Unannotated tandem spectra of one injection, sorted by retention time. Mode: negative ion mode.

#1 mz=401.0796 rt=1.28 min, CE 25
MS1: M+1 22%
mass_to_charge <- c(98.9300, 101.1219, 112.0900, 112.9849, 113.9495, 180.9730, 264.8744, 313.1005, 331.1099, 357.0890)
rel <- c(79, 85, 87, 1000, 80, 216, 97, 332, 700, 506)

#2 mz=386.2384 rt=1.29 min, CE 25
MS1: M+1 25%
mass_to_charge <- c(112.9854, 176.9404, 250.0169, 386.2388)
rel <- c(83, 50, 53, 1000)

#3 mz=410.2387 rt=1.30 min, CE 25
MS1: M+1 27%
mass_to_charge <- c(190.9286, 206.9154, 325.1825, 410.2379)
rel <- c(38, 47, 44, 1000)

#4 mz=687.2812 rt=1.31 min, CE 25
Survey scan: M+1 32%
mass_to_charge <- c(89.0304, 112.9855, 343.2849, 616.6436, 619.2915)
rel <- c(488, 616, 454, 649, 1000)

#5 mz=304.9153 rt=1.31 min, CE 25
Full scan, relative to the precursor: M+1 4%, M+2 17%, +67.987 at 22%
mass_to_charge <- c(146.9608, 174.9559, 304.9149)
rel <- c(184, 1000, 39)

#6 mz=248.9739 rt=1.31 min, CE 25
mass_to_charge <- c(112.9849, 180.9122, 180.9242, 248.9740)
rel <- c(788, 100, 38, 1000)

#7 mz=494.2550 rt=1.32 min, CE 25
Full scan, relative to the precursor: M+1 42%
mass_to_charge <- c(89.0503, 152.9957, 174.9564, 214.9011, 244.0310, 407.2209, 430.8407)
rel <- c(256, 1000, 438, 535, 362, 592, 305)

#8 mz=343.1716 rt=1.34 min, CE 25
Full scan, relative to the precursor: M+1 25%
mass_to_charge <- c(80.0041, 104.9350, 119.0494, 138.9276, 146.9385, 174.9554, 206.9150, 211.1131, 223.1125, 343.1714)
rel <- c(44, 45, 155, 104, 59, 58, 92, 277, 67, 1000)

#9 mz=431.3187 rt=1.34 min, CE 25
mass_to_charge <- c(105.9526, 158.9774, 174.9282, 244.8824, 372.7432, 431.3179)
rel <- c(82, 137, 77, 70, 88, 1000)

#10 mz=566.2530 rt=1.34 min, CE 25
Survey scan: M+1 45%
mass_to_charge <- c(112.9855, 174.9568, 196.0398, 215.0331, 278.9171, 294.8890, 301.2197, 304.9160, 310.0068, 498.2680)
rel <- c(301, 552, 436, 536, 389, 496, 1000, 275, 307, 943)

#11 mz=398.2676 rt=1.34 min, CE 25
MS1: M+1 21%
mass_to_charge <- c(96.0085, 114.0191, 131.0459, 283.2400, 301.9060, 307.0802, 380.2599, 398.2710)
rel <- c(480, 459, 238, 1000, 191, 184, 190, 874)

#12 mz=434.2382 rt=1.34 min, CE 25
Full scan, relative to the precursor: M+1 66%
mass_to_charge <- c(115.8449, 174.9564, 217.9459, 434.2397)
rel <- c(249, 708, 453, 1000)

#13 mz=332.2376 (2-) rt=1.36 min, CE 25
mass_to_charge <- c(94.9255, 103.6320, 112.9848, 216.1077, 216.1283, 264.0196, 292.4337, 305.9453, 509.2506, 656.1091)
rel <- c(116, 114, 1000, 121, 140, 269, 129, 125, 121, 118)

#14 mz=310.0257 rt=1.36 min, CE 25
mass_to_charge <- c(174.9563, 215.9263, 215.9489, 264.0208, 304.3752)
rel <- c(231, 185, 297, 1000, 214)

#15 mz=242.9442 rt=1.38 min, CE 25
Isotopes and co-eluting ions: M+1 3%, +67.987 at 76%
mass_to_charge <- c(146.9608, 174.9559)
rel <- c(266, 1000)

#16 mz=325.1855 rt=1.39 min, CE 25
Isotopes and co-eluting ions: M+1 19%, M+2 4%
mass_to_charge <- c(87.9889, 104.9529, 144.9439, 144.9595, 146.9616, 174.9553, 185.0421, 189.0081, 325.1854)
rel <- c(6, 12, 6, 7, 9, 11, 5, 15, 1000)

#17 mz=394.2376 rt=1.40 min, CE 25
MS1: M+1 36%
mass_to_charge <- c(146.9380, 174.9559, 189.9330, 190.9291, 196.0390, 326.1900, 394.2369)
rel <- c(195, 591, 110, 319, 273, 118, 1000)

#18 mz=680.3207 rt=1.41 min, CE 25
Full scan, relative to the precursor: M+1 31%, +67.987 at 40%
mass_to_charge <- c(112.9603, 112.9847, 166.0464, 450.9044, 541.8408, 625.7370)
rel <- c(63, 1000, 58, 55, 62, 63)

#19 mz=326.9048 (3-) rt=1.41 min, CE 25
mass_to_charge <- c(102.9485, 146.9382, 146.9607, 174.9560, 190.9279, 214.4888, 242.9458, 259.0164, 283.2429, 299.5471)
rel <- c(91, 542, 67, 1000, 618, 129, 110, 61, 118, 59)

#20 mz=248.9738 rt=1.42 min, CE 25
mass_to_charge <- c(112.9849, 180.9120, 180.9235, 180.9732, 248.9740)
rel <- c(826, 98, 57, 30, 1000)

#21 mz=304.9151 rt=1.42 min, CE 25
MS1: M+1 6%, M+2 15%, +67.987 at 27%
mass_to_charge <- c(146.9607, 174.9560, 304.9146)
rel <- c(158, 1000, 39)

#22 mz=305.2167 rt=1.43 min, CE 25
mass_to_charge <- c(146.9608, 174.9559, 305.2164)
rel <- c(188, 1000, 168)

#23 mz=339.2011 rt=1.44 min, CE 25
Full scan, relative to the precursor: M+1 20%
mass_to_charge <- c(138.8918, 153.8988, 213.8624, 271.2278, 285.0978, 301.9438, 339.2014)
rel <- c(14, 15, 57, 35, 17, 20, 1000)

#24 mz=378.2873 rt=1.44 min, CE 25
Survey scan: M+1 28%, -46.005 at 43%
mass_to_charge <- c(146.9606, 174.9559, 242.9438, 301.9005, 332.2817)
rel <- c(38, 1000, 175, 53, 45)

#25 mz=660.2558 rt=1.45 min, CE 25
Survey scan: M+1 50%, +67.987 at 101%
mass_to_charge <- c(174.9568, 196.0390, 217.0724, 279.2772, 283.2431, 327.2347, 506.4642, 524.2797, 592.2545, 632.8655)
rel <- c(128, 243, 179, 127, 237, 766, 137, 1000, 159, 140)

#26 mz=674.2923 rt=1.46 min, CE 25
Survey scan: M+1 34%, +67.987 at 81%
mass_to_charge <- c(77.0717, 94.0943, 112.9849, 203.1971, 208.8621)
rel <- c(72, 66, 1000, 74, 69)

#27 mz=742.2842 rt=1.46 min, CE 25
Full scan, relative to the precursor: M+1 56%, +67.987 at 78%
mass_to_charge <- c(76.9258, 112.9851, 174.9563, 180.9735, 216.1043, 290.3363, 649.6108, 674.0876)
rel <- c(115, 1000, 540, 186, 248, 126, 127, 145)

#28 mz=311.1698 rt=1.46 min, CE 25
mass_to_charge <- c(146.9610, 174.9559, 242.9454, 311.1698)
rel <- c(100, 1000, 34, 100)

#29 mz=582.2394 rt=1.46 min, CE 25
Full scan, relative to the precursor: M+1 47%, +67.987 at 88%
mass_to_charge <- c(97.0315, 174.9556, 196.0384, 213.7517, 242.9439, 283.2445, 301.9465, 327.2353, 524.2776, 582.2357)
rel <- c(166, 343, 224, 602, 251, 458, 189, 1000, 765, 383)

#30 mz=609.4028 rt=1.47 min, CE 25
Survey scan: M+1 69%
mass_to_charge <- c(152.9957, 196.0372, 293.2495, 320.8834, 327.2341, 337.8317, 524.2849, 538.1750)
rel <- c(859, 523, 1000, 357, 566, 448, 542, 406)

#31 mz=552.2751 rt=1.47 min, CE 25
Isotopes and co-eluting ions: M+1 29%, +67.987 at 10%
mass_to_charge <- c(78.9579, 140.0114, 196.0385, 224.0700, 229.1967, 242.0437, 242.0807, 283.2442, 327.2343)
rel <- c(63, 127, 63, 213, 94, 140, 48, 554, 1000)

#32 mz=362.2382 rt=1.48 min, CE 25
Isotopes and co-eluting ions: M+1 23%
mass_to_charge <- c(158.9779, 164.9268, 167.0890, 167.1047, 226.9657, 254.9970, 294.8846, 297.2454, 301.9483, 362.2387)
rel <- c(48, 32, 11, 12, 16, 11, 18, 12, 12, 1000)

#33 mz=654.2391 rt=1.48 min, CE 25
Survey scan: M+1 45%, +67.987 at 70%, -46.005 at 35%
mass_to_charge <- c(196.0384, 241.8877, 279.9890, 298.0019, 304.9138, 347.3957, 447.1649, 608.2344)
rel <- c(296, 102, 115, 504, 122, 115, 176, 1000)

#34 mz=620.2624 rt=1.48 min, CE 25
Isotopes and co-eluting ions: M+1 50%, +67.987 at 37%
mass_to_charge <- c(79.9660, 140.0112, 197.9793, 283.2451, 327.2341, 363.3235, 552.2794, 584.8099)
rel <- c(135, 193, 138, 474, 1000, 206, 408, 166)

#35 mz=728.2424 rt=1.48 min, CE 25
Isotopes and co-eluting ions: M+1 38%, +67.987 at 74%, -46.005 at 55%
mass_to_charge <- c(112.9848, 139.8880, 196.0391, 228.2450, 283.2431, 327.2347, 361.3878, 524.2809, 592.2531, 671.4773)
rel <- c(285, 132, 154, 151, 212, 532, 142, 1000, 229, 134)

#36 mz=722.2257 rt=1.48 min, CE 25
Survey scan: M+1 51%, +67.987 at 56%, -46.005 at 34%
mass_to_charge <- c(214.0821, 214.1059, 236.9493, 298.0019, 301.9095, 325.9984, 457.1946, 468.9130, 560.8857, 608.2316)
rel <- c(321, 184, 130, 177, 144, 248, 288, 153, 128, 1000)

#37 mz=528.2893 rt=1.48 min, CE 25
mass_to_charge <- c(224.0700, 242.0815, 253.2182, 259.2447, 303.2342, 478.2961)
rel <- c(124, 42, 85, 87, 1000, 71)

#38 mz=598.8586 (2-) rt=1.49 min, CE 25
mass_to_charge <- c(77.0732, 152.9957, 174.9560, 195.6997, 212.4729, 213.7782, 217.9373, 217.9610, 242.9450, 398.6176)
rel <- c(364, 683, 1000, 393, 358, 360, 382, 377, 529, 439)

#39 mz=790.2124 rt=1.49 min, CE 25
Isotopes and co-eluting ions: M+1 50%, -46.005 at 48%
mass_to_charge <- c(81.9438, 214.1177, 236.9507, 262.1637, 291.7885, 325.9995, 373.1970, 543.4084, 608.2302, 622.1657)
rel <- c(306, 1000, 477, 372, 337, 353, 392, 383, 990, 358)

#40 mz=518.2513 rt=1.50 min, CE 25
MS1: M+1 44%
mass_to_charge <- c(152.9956, 203.8239, 253.2179, 281.2723, 450.2655)
rel <- c(97, 104, 1000, 95, 428)

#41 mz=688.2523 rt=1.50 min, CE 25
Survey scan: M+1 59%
mass_to_charge <- c(159.7992, 226.0735, 259.0237, 357.8293, 552.2762, 594.4271)
rel <- c(423, 422, 434, 442, 1000, 445)

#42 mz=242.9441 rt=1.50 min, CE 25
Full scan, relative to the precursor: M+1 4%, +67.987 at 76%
mass_to_charge <- c(146.9608, 174.9559)
rel <- c(262, 1000)

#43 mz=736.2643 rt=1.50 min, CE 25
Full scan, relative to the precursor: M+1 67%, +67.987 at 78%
mass_to_charge <- c(171.9921, 174.9558, 175.1722, 308.2628, 363.0902, 366.3210, 581.1427)
rel <- c(151, 1000, 137, 146, 180, 151, 147)

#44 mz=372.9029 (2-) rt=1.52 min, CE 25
mass_to_charge <- c(91.0217, 128.3234, 174.9558, 214.2745, 231.4039, 261.9546, 291.6312, 304.9147, 305.2177, 422.5197)
rel <- c(47, 38, 1000, 126, 45, 46, 40, 804, 61, 47)

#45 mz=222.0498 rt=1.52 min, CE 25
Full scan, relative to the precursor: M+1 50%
mass_to_charge <- c(154.0618, 154.8986, 194.0417, 215.2251)
rel <- c(1000, 34, 85, 47)

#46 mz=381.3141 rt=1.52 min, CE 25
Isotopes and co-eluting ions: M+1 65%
mass_to_charge <- c(195.1464, 205.1628, 236.0653, 250.1789, 270.7835, 381.3138)
rel <- c(45, 44, 46, 45, 55, 1000)

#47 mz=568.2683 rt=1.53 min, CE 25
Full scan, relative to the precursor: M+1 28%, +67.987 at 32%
mass_to_charge <- c(146.8251, 152.9958, 196.0380, 213.7531, 214.0496, 259.2446, 303.2339, 417.9173, 500.2798, 568.2628)
rel <- c(40, 39, 113, 99, 46, 72, 1000, 40, 473, 68)

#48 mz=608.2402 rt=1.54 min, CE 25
mass_to_charge <- c(112.9853, 196.0377, 214.2172, 214.2408, 279.9931, 408.2865, 447.1626, 608.2330)
rel <- c(109, 790, 225, 313, 152, 114, 138, 1000)

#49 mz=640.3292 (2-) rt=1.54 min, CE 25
mass_to_charge <- c(107.1318, 216.2134, 216.5332, 227.9483, 286.6096, 522.3579, 594.2450, 601.4974, 629.7010, 794.4094)
rel <- c(252, 493, 280, 292, 282, 321, 1000, 326, 287, 278)

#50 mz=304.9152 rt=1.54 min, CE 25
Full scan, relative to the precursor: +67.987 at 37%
mass_to_charge <- c(146.9607, 174.9559)
rel <- c(148, 1000)

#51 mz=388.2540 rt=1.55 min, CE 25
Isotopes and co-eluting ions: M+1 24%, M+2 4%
mass_to_charge <- c(174.9561, 388.2542)
rel <- c(11, 1000)

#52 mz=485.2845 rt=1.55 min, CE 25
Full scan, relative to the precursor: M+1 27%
mass_to_charge <- c(214.0977, 470.2588, 485.2847)
rel <- c(14, 5, 1000)

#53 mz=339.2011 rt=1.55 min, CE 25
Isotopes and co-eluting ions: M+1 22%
mass_to_charge <- c(215.8833, 339.2011)
rel <- c(12, 1000)

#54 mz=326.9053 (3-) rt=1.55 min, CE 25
mass_to_charge <- c(102.9479, 128.2646, 146.9385, 148.9043, 174.9559, 190.9280, 214.1990, 283.2438, 448.4063, 897.9761)
rel <- c(80, 76, 606, 67, 1000, 529, 220, 156, 68, 80)

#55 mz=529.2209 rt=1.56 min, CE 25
mass_to_charge <- c(97.0829, 140.0117, 177.8589, 224.0698, 228.7629, 260.2485, 301.9034, 303.2337, 304.2374, 509.6135)
rel <- c(46, 68, 50, 73, 49, 48, 65, 286, 1000, 44)

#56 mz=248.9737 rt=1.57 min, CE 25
mass_to_charge <- c(112.9849, 180.9121, 180.9236, 180.9733, 214.0418, 248.9740)
rel <- c(625, 94, 42, 19, 29, 1000)

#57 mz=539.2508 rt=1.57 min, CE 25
mass_to_charge <- c(82.8972, 164.1338, 224.0691, 253.2181, 254.2215, 301.9062, 478.2974, 479.2996)
rel <- c(48, 62, 103, 541, 1000, 83, 90, 886)

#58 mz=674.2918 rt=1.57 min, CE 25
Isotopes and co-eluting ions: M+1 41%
mass_to_charge <- c(104.1104, 112.9852, 117.8727, 211.1614, 213.8810, 213.9035, 606.2351)
rel <- c(131, 1000, 153, 145, 278, 382, 225)

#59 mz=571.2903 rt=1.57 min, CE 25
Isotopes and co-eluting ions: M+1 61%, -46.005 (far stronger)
mass_to_charge <- c(152.9953, 165.0508, 174.9556, 214.0094, 241.0116, 255.2334, 304.9157, 315.0517, 419.0794, 571.2893)
rel <- c(183, 132, 246, 260, 207, 355, 491, 192, 136, 1000)

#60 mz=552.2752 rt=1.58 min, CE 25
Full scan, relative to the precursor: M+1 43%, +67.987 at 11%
mass_to_charge <- c(140.0113, 211.7773, 224.0695, 229.1983, 242.0444, 267.2343, 283.2437, 327.2350, 492.3122, 552.2792)
rel <- c(240, 104, 110, 102, 207, 1000, 568, 906, 362, 127)

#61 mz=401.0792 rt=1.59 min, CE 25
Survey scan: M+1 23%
mass_to_charge <- c(111.8656, 112.9852, 248.9041, 313.1000, 331.1106, 357.0897)
rel <- c(96, 636, 97, 375, 1000, 548)

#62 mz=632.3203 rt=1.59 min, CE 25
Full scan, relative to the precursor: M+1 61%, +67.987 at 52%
mass_to_charge <- c(112.9850, 213.8654, 213.8894, 301.9122, 572.7779)
rel <- c(1000, 254, 276, 182, 158)

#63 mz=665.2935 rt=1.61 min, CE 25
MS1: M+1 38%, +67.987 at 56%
mass_to_charge <- c(150.9757, 281.2515, 597.3055)
rel <- c(151, 162, 1000)

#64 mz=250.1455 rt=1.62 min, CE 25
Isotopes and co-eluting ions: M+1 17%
mass_to_charge <- c(103.9201, 112.9847, 113.9884, 204.9798, 214.9405, 214.9625, 250.1456)
rel <- c(12, 29, 12, 13, 12, 32, 1000)

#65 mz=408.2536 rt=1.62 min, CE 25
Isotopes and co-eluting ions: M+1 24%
mass_to_charge <- c(78.9581, 196.0377, 213.9776, 335.2717, 408.2536)
rel <- c(40, 212, 68, 43, 1000)

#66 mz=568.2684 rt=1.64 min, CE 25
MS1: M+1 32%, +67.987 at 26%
mass_to_charge <- c(162.9996, 163.1472, 196.0387, 214.0354, 214.0566, 259.2439, 303.2340, 454.2105, 500.2806, 568.2627)
rel <- c(46, 45, 158, 87, 110, 57, 1000, 46, 561, 67)

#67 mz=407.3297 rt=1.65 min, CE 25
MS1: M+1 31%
mass_to_charge <- c(110.9961, 142.0896, 145.0977, 215.9127, 224.7447, 325.8463, 339.2014, 394.8096, 407.3290)
rel <- c(68, 54, 65, 103, 52, 60, 103, 66, 1000)

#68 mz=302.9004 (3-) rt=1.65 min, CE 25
mass_to_charge <- c(113.9249, 127.9009, 163.1597, 166.9241, 217.9437, 234.9135, 401.6902, 853.9739)
rel <- c(83, 77, 93, 1000, 114, 126, 87, 100)

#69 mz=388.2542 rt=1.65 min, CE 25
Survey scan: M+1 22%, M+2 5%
mass_to_charge <- c(123.0459, 151.0298, 174.9555, 190.7843, 214.1031, 388.2542)
rel <- c(8, 7, 44, 9, 28, 1000)

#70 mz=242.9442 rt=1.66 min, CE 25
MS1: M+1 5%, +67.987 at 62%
mass_to_charge <- c(146.9608, 174.9559)
rel <- c(275, 1000)

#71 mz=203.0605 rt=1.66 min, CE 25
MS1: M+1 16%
mass_to_charge <- c(114.9380, 118.9661, 156.9989, 158.9976, 161.0130, 201.0446, 203.0612)
rel <- c(62, 110, 47, 45, 1000, 31, 231)

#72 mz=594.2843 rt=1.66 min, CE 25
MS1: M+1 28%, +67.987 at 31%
mass_to_charge <- c(196.0389, 231.1950, 329.2498, 526.2981)
rel <- c(158, 93, 1000, 460)

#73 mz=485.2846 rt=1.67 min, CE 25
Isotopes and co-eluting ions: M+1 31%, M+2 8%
mass_to_charge <- c(136.8745, 210.2073, 217.2612, 280.9228, 485.2850)
rel <- c(15, 15, 22, 21, 1000)

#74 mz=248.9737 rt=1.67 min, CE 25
mass_to_charge <- c(112.9849, 180.9119, 180.9233, 180.9731, 248.9740)
rel <- c(753, 109, 67, 24, 1000)

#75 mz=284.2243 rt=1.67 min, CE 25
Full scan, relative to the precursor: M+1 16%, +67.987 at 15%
mass_to_charge <- c(116.0838, 148.9569, 154.0621, 154.8988, 210.0183, 214.0892, 214.1091, 235.0854, 238.0151, 284.2240)
rel <- c(43, 74, 59, 54, 53, 86, 72, 42, 539, 1000)

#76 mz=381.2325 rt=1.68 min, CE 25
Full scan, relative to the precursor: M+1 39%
mass_to_charge <- c(99.9247, 174.9557, 381.2376)
rel <- c(121, 222, 1000)

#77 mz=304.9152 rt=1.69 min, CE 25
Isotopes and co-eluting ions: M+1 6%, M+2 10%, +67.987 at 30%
mass_to_charge <- c(146.9608, 174.9559, 304.9145)
rel <- c(158, 1000, 36)

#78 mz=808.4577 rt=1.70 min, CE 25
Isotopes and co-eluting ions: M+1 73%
mass_to_charge <- c(95.8539, 179.9775, 235.1471, 255.2344, 279.1320, 311.1619, 490.2348, 749.3895, 808.4565)
rel <- c(237, 204, 315, 510, 223, 817, 260, 300, 1000)

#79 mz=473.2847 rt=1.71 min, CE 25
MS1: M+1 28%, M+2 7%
mass_to_charge <- c(163.2093, 174.9554, 224.0357, 255.8770, 320.3465, 428.7462, 473.2846)
rel <- c(8, 10, 9, 8, 7, 8, 1000)

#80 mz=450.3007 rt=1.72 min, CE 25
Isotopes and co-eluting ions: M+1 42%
mass_to_charge <- c(78.9579, 130.1460, 164.9238, 174.9558, 224.0696, 253.2177, 450.3014)
rel <- c(82, 36, 30, 33, 200, 116, 1000)

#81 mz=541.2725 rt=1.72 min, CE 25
mass_to_charge <- c(84.8969, 155.1883, 174.9562, 194.1298, 255.2338, 256.2373, 278.9154, 473.2837, 480.3132, 481.3165)
rel <- c(39, 34, 41, 37, 525, 1000, 61, 271, 58, 570)

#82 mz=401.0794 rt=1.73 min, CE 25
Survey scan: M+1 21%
mass_to_charge <- c(112.9850, 213.7491, 248.9057, 251.1433, 313.0993, 331.1107, 357.0884, 364.0271)
rel <- c(741, 464, 164, 131, 521, 1000, 858, 130)

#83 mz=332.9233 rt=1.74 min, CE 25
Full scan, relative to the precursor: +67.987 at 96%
mass_to_charge <- c(112.9849, 174.9563, 196.8878, 217.9549, 265.1488, 307.0223)
rel <- c(1000, 90, 63, 72, 248, 97)

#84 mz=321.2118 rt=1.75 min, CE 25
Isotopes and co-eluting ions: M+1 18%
mass_to_charge <- c(146.9388, 146.9608, 174.9561, 191.9458, 264.8969, 321.2115)
rel <- c(44, 134, 638, 77, 30, 1000)

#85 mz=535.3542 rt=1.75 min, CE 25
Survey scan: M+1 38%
mass_to_charge <- c(168.0428, 214.9443, 307.2653, 381.9765, 443.2234, 475.3323)
rel <- c(182, 266, 615, 156, 151, 1000)

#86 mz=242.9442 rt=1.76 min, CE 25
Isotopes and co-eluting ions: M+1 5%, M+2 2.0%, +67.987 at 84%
mass_to_charge <- c(146.9608, 174.9559)
rel <- c(272, 1000)

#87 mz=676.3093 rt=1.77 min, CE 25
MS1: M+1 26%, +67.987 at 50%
mass_to_charge <- c(93.2034, 112.9851, 149.7947, 215.4324)
rel <- c(89, 1000, 109, 200)

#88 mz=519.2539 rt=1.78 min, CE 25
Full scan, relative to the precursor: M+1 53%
mass_to_charge <- c(174.9564, 207.9582, 217.9621, 262.9893)
rel <- c(1000, 786, 814, 790)

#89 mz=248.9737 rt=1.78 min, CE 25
mass_to_charge <- c(112.9849, 180.9120, 180.9237, 248.9740)
rel <- c(784, 108, 61, 1000)

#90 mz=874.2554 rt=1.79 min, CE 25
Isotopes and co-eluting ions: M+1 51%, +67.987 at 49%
mass_to_charge <- c(97.9064, 100.9825, 112.9844, 174.9559, 196.0594, 213.7495, 242.9443, 614.2552, 685.2410, 689.2108)
rel <- c(305, 287, 285, 849, 303, 1000, 331, 325, 319, 287)

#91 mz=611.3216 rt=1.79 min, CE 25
mass_to_charge <- c(83.9911, 141.8317, 248.2289, 295.2628, 454.2227, 583.0119, 611.3218)
rel <- c(470, 336, 339, 396, 367, 403, 1000)

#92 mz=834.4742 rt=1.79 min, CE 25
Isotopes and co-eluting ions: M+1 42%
mass_to_charge <- c(81.0680, 214.0979, 243.1720, 281.2485, 299.6984, 323.7895, 374.8855, 768.3131, 775.4113, 834.4759)
rel <- c(290, 973, 308, 1000, 325, 341, 309, 366, 399, 964)

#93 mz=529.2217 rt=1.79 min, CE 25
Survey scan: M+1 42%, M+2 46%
mass_to_charge <- c(226.0925, 262.9405, 304.2369, 325.8962, 474.4475)
rel <- c(920, 920, 963, 881, 1000)

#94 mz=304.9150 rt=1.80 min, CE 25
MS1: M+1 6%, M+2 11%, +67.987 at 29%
mass_to_charge <- c(146.9608, 174.9558, 304.9153)
rel <- c(167, 1000, 39)

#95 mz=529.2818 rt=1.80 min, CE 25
mass_to_charge <- c(214.0487, 301.9059, 392.9014, 515.8554)
rel <- c(1000, 623, 298, 351)

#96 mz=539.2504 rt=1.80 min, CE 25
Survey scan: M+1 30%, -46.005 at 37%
mass_to_charge <- c(130.8838, 152.8998, 161.0457, 210.0621, 216.0387, 225.0483, 236.2891, 238.0604, 333.1320, 493.2431)
rel <- c(146, 146, 181, 160, 250, 290, 148, 161, 148, 1000)

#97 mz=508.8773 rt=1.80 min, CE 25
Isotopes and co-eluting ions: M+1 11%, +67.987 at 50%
mass_to_charge <- c(79.0043, 174.9559, 281.2497, 301.9467, 304.8764, 304.9148)
rel <- c(41, 440, 86, 100, 83, 1000)

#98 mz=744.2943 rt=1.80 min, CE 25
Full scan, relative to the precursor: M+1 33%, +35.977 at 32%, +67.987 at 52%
mass_to_charge <- c(112.9850, 137.0928, 312.7750, 387.4325)
rel <- c(1000, 77, 82, 105)

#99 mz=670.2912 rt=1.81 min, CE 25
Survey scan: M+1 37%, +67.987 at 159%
mass_to_charge <- c(91.1165, 143.8627, 146.9605, 162.8054, 162.8592, 165.8860, 174.9558, 215.1496, 266.8467, 610.5089)
rel <- c(88, 85, 231, 73, 77, 74, 1000, 179, 76, 75)

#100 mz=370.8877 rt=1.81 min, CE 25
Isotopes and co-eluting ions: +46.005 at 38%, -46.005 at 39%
mass_to_charge <- c(123.1570, 166.9238, 174.9556, 216.7963, 234.9128, 311.3406)
rel <- c(183, 1000, 530, 175, 253, 179)

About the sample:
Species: Homo sapiens
Mass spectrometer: ABI Sciex 6600 TripleTOF
Preparation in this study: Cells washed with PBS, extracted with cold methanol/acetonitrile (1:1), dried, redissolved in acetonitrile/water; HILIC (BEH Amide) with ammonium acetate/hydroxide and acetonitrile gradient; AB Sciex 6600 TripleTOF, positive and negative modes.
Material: Cultured cells
Genotype: circLARP2 knockout
Strain: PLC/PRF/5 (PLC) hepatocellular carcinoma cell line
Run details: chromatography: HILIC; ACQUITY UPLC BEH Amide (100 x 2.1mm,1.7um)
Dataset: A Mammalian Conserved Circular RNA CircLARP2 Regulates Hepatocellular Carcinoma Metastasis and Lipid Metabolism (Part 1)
